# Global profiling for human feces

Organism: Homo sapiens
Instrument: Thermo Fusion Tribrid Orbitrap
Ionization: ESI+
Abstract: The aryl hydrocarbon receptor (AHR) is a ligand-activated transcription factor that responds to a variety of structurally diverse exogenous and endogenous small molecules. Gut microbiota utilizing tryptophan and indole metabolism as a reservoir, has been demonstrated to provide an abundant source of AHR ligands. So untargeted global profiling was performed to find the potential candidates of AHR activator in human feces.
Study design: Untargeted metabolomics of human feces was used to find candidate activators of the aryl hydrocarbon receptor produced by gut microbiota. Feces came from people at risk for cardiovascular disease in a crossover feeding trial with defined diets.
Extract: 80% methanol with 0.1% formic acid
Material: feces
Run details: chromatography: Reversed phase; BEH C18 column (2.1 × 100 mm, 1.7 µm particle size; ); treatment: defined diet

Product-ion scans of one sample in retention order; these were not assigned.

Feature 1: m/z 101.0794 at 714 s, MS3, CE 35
- 80.8907=9473
- 51.3085=10000

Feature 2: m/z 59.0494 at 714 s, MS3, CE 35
- 56.7181=10000
- 55.4843=7993
- 54.0011=6787

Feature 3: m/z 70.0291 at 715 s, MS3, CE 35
- 67.1459=10000
- 66.4189=8638
- 51.9761=8442

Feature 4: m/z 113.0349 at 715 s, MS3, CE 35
- 110.6327=9175
- 109.3152=8994
- 105.8348=8682
- 103.2698=8882
- 102.9497=8965
- 96.9655=8154
- 93.7903=8770
- 86.9780=7583
- 84.2510=7588
- 82.9371=7793
- 79.5423=8228
- 79.4361=7559
- 77.4818=9526
- 75.0607=8579
- 72.8566=7529
- 61.1981=10000
- 58.1577=7969
- 55.0932=7588

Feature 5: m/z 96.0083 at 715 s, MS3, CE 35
- 66.5736=10000
- 65.7364=8967

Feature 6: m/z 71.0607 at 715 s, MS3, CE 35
- 71.0608=10000
- 56.0375=4541
- 55.0295=5483

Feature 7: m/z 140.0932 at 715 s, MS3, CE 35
- 140.0929=9585
- 109.9043=6294
- 102.1099=7349
- 71.0609=10000

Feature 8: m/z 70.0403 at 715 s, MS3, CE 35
- 54.6671=10000

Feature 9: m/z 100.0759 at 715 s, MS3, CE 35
- 100.0757=10000
- 56.0499=4702

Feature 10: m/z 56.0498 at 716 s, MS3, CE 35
- 56.0497=10000
- 50.4842=4839
- 50.0973=4746

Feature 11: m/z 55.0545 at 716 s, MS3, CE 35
- 53.0847=10000

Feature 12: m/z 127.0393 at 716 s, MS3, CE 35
- 127.0389=10000
- 124.0709=1027
- 96.5962=1133

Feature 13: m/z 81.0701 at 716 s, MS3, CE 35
- 79.0549=10000
- 78.2008=6436
- 64.7067=6323

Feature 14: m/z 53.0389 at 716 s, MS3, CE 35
- 51.0232=10000

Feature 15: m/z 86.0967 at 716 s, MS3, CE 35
- 72.7743=10000
- 71.4809=8496
- 57.8320=9741

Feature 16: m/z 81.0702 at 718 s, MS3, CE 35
- 68.0876=10000
- 58.9867=8838
- 54.6767=8076

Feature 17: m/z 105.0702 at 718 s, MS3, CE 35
- 95.0484=8257
- 79.0542=8438
- 77.0397=10000
- 64.4773=6880

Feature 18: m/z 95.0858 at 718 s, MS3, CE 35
- 83.3394=7729
- 74.4180=7202
- 55.5304=7041
- 55.0548=10000

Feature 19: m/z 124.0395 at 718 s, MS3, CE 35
- 124.0395=10000
- 96.0446=1757
- 80.0495=5952
- 78.0343=3010
- 69.9788=676

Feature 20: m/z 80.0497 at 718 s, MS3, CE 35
- 80.0497=10000
- 75.2531=295
- 53.0390=1464

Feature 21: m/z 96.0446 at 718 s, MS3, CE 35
- 96.0447=10000
- 91.6210=518
- 78.0343=1660
- 68.0497=1051

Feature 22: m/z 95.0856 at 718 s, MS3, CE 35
- 80.7671=10000
- 78.4184=8613
- 61.0178=8843
- 59.1853=7764

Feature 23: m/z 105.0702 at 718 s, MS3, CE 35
- 77.7996=10000
- 67.4586=9385

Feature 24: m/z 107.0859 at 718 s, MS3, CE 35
- 55.4293=10000

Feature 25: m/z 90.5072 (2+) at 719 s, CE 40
- 163.2807=1831
- 133.9747=1516
- 124.5223=1614
- 120.2023=1709
- 116.9725=2112
- 115.9642=7368
- 106.9244=1780
- 98.9617=3557
- 88.0046=2172
- 83.2345=1454
- 77.4002=1992
- 75.5064=1434
- 72.9379=1613
- 72.0809=9048
- 57.9351=10000
- 56.9651=4543

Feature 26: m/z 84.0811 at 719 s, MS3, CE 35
- 84.0810=10000
- 82.0651=553
- 66.1451=284
- 56.0497=5083
- 55.0545=673

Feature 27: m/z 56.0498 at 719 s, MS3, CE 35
- 53.5979=10000

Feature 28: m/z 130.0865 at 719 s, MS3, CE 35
- 114.6218=9746
- 104.1625=9888
- 77.0411=10000

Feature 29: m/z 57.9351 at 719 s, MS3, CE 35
- 56.1971=9297
- 55.6573=9927
- 54.3789=10000
- 52.9546=9961
- 51.2187=8857
- 51.1761=8691

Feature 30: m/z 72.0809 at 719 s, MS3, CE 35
- 72.0813=8555
- 65.3988=8169
- 63.4286=7925
- 61.1468=8467
- 60.0468=10000
- 60.0393=7300
- 58.6089=7788
- 58.2046=8628
- 55.5198=8496
- 53.3593=8677
- 53.1969=8804
- 52.8446=8447
- 51.9818=7549
- 50.7317=7891

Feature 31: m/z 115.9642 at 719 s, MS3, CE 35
- 107.6957=7900
- 74.9378=10000

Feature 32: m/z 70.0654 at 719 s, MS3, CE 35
- 70.0653=10000
- 68.0835=505
- 66.9496=519
- 66.4347=527
- 65.9924=528
- 65.5812=490
- 65.3121=541
- 61.5265=513
- 60.6480=551
- 58.3719=638
- 55.5740=526
- 55.2297=545
- 53.9769=515
- 53.9131=586
- 52.2021=494

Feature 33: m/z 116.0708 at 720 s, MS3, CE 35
- 114.2304=7485
- 108.6715=8491
- 105.6253=8530
- 90.5637=8193
- 89.8890=10000
- 87.9210=8965
- 87.2966=7222
- 82.2867=7905
- 76.3126=8784
- 75.8818=8618
- 72.9812=8228
- 71.2449=8633
- 70.2665=7290
- 66.2690=7881
- 64.4016=7393
- 58.9100=8472
- 53.4034=7192
- 51.6898=7446

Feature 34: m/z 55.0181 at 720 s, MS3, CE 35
- 52.6888=10000
- 50.6448=8712
- 50.3960=9462
- 50.2111=8888

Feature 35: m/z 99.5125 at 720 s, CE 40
- 96.7831=10000
- 79.3472=9933
- 60.2135=9627
- 56.1887=9097
- 53.9466=8657
- 53.6125=8618

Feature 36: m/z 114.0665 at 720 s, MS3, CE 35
- 105.8201=8799
- 100.1735=8159
- 98.5573=8066
- 95.0095=8472
- 85.2050=9790
- 83.8976=9932
- 82.8169=9307
- 82.7357=10000
- 80.5104=8789
- 76.5514=8110
- 70.3702=9004
- 65.0230=9814
- 63.0015=8306
- 62.3790=8931
- 60.6340=9219
- 59.6654=8184
- 55.3781=9092
- 55.1712=9009

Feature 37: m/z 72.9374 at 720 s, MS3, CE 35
- 72.9373=7871
- 71.1463=7432
- 70.1717=7827
- 68.8131=10000
- 67.2067=7534
- 67.1339=5928
- 66.7315=6167
- 61.7357=7163
- 61.3207=6416
- 60.5833=7593
- 54.9062=7207
- 54.1697=5850
- 53.9816=6709
- 53.5166=6587
- 52.8794=7881
- 52.7676=6978

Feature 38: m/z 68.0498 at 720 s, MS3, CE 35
- 50.3857=10000

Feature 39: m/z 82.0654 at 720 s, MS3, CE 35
- 82.0659=3970
- 70.2114=4312
- 69.5686=4072
- 67.9765=3491
- 66.8928=4036
- 66.5266=4143
- 62.6589=3879
- 60.8053=4111
- 56.7881=3640
- 55.3483=3850
- 55.0550=10000
- 53.5593=3252

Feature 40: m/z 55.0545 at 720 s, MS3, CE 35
- 52.2837=10000
- 52.2636=9229
- 50.7869=8950

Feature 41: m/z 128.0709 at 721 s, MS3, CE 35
- 120.8346=8618
- 110.0568=10000
- 71.7466=8540

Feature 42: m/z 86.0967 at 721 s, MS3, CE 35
- 83.4615=8491
- 81.1205=7495
- 78.8793=8394
- 76.0546=7007
- 74.8607=7881
- 68.7612=9087
- 66.3875=9136
- 65.7807=8169
- 65.7735=10000
- 64.8365=9004
- 62.1046=7427
- 61.9018=8442
- 61.8249=8252
- 57.8213=7334
- 56.2688=7021
- 56.1367=6997
- 51.2477=9326
- 50.0657=7256

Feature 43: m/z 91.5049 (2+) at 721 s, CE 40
- 178.2787=4873
- 157.6266=2571
- 117.9597=5376
- 85.0872=2496
- 80.4999=2710
- 79.9970=3032
- 65.0389=3862
- 59.9306=10000
- 58.0418=3296

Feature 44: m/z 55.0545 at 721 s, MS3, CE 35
- 53.0322=9370
- 51.6344=10000

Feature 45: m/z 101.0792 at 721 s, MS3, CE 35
- 81.6682=10000
- 54.8437=9023

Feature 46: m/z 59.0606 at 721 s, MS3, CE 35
- 57.5216=10000
- 56.5758=9146
- 55.8441=8276
- 53.9963=8003
- 53.8315=8823
- 53.4704=8311
- 53.3610=9844
- 52.9727=8857
- 52.0847=8428
- 51.9243=8540
- 50.0237=8188

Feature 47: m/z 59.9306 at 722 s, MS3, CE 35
- 56.5061=8281
- 55.7440=10000
- 55.1564=8325
- 52.8519=8174
- 51.3518=9155
- 50.6483=7285

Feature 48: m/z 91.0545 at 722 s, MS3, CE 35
- 82.6800=8647
- 80.8338=9336
- 72.9986=8594
- 71.5810=7598
- 70.6004=8755
- 69.1824=7793
- 68.7156=7983
- 67.0045=8960
- 66.4991=7388
- 65.4090=7095
- 64.4683=7817
- 63.3180=8594
- 61.6353=8447
- 56.6631=7544
- 53.6540=7671
- 53.4545=10000
- 50.5483=8135

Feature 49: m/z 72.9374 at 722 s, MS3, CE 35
- 72.9375=10000
- 51.9280=5269

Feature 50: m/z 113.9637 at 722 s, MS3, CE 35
- 111.5439=8906
- 104.6007=9263
- 102.7707=8384
- 91.4440=8184
- 80.2723=10000
- 77.8503=9453
- 76.4119=9521
- 75.9490=8237
- 74.6864=8628
- 73.7225=8228
- 70.8249=8730
- 63.0301=8896
- 58.6311=8013
- 55.5355=8516
- 55.0780=8672
- 54.2742=7988
- 53.7358=8618
- 50.8730=8271

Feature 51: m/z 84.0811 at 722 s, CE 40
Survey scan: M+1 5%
- 84.0811=10000
- 56.0498=5815

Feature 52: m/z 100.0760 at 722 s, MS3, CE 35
- 100.0755=10000
- 60.2053=1282
- 58.1610=1238
- 56.0497=4143
- 52.7433=1035

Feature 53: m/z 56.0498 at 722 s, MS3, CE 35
- 56.0498=10000
- 53.7571=4756

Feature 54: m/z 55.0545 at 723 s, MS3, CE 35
- 50.5815=10000

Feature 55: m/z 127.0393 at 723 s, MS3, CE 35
- 127.0390=10000
- 59.9664=984
- 54.7156=865
- 53.0386=1406

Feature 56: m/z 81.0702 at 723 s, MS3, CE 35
- 81.0703=7988
- 79.0545=7466
- 78.9973=7021
- 72.8286=7681
- 71.4934=7031
- 70.6575=7339
- 70.4527=7681
- 70.0920=7646
- 69.2223=7080
- 65.7774=7500
- 62.1428=8916
- 59.8896=8042
- 59.2234=7690
- 54.0601=8037
- 53.0392=10000
- 52.1034=7217
- 51.4215=7080
- 50.7310=7134

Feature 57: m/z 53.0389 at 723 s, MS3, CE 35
- 51.0231=10000
- 50.3451=5112

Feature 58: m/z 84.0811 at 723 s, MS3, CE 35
- 81.4590=8628
- 79.9757=8223
- 76.3179=9414
- 72.6155=7397
- 69.4752=8076
- 68.7040=9902
- 64.8606=7603
- 62.4819=8203
- 61.6272=9688
- 59.3899=8257
- 58.3926=7549
- 58.3179=10000
- 56.4616=8091

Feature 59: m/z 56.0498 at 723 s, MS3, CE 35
- 54.4406=10000
- 54.0116=9438
- 53.3068=9897
- 52.4587=9458

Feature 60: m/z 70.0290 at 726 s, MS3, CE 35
- 70.0289=10000
- 67.5201=7129
- 61.4068=6611
- 60.1585=6621
- 60.0457=7842
- 59.4976=6172
- 59.1488=6992
- 56.6569=6382
- 56.6133=7544
- 56.3279=6377
- 54.8552=7236
- 53.3596=7334
- 53.0490=7480
- 52.6398=7427
- 52.2829=7383
- 50.6237=7959
- 50.2470=6450
- 50.1388=6855

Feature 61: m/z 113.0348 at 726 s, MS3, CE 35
- 82.8045=10000
- 67.5323=7153
- 55.4821=8682

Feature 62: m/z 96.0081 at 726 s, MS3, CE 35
- 63.7596=9580
- 56.6714=10000
- 51.7986=9736

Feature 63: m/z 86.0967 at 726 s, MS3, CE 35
- 86.0965=10000
- 62.4638=3035

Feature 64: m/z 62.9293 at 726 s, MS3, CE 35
- 60.0310=7339
- 58.9229=8643
- 58.7535=7832
- 55.9273=8701
- 55.0746=7012
- 52.7428=10000
- 51.0449=6558

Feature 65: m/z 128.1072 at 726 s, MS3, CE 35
- 121.8723=8589
- 102.7896=7881
- 95.6980=8306
- 87.2777=7983
- 83.9920=7993
- 83.7645=8486
- 79.5362=8623
- 77.5312=7754
- 76.6849=7983
- 72.8387=8794
- 71.7145=7754
- 71.6718=7461
- 67.7343=7588
- 62.2577=7856
- 56.6975=10000
- 54.7234=7524
- 51.7122=9019
- 51.6925=7632

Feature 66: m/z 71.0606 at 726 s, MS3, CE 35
- 71.0607=10000
- 56.0370=4651
- 55.0295=4309

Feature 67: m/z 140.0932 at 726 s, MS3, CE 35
- 112.0915=5874
- 89.1304=6035
- 71.0604=10000
- 63.5122=6040
- 54.7316=5874

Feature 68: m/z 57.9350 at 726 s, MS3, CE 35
- 56.4280=7607
- 55.7966=8164
- 55.3237=7559
- 53.9353=10000
- 53.4908=9712
- 51.3140=7529
- 51.0108=8228
- 50.6277=8452

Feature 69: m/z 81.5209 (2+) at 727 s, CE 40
- 97.1794=536
- 79.0546=2169
- 76.1515=527
- 67.5102=2202
- 58.5048=3865
- 56.9651=10000
- 53.0390=2585

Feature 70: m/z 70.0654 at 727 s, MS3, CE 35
- 70.0654=10000
- 69.5394=680

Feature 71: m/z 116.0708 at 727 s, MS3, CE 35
- 81.6980=10000

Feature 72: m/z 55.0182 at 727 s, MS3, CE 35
- 52.9591=10000

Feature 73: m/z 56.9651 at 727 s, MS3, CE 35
- 56.9652=10000
- 55.2279=4143
- 54.4717=4897
- 54.1985=4189
- 53.7892=3723
- 52.8884=4150
- 52.3126=3938

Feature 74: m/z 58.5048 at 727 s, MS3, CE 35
- 54.3751=8037
- 52.0398=10000
- 51.5794=7266
- 50.0305=9502
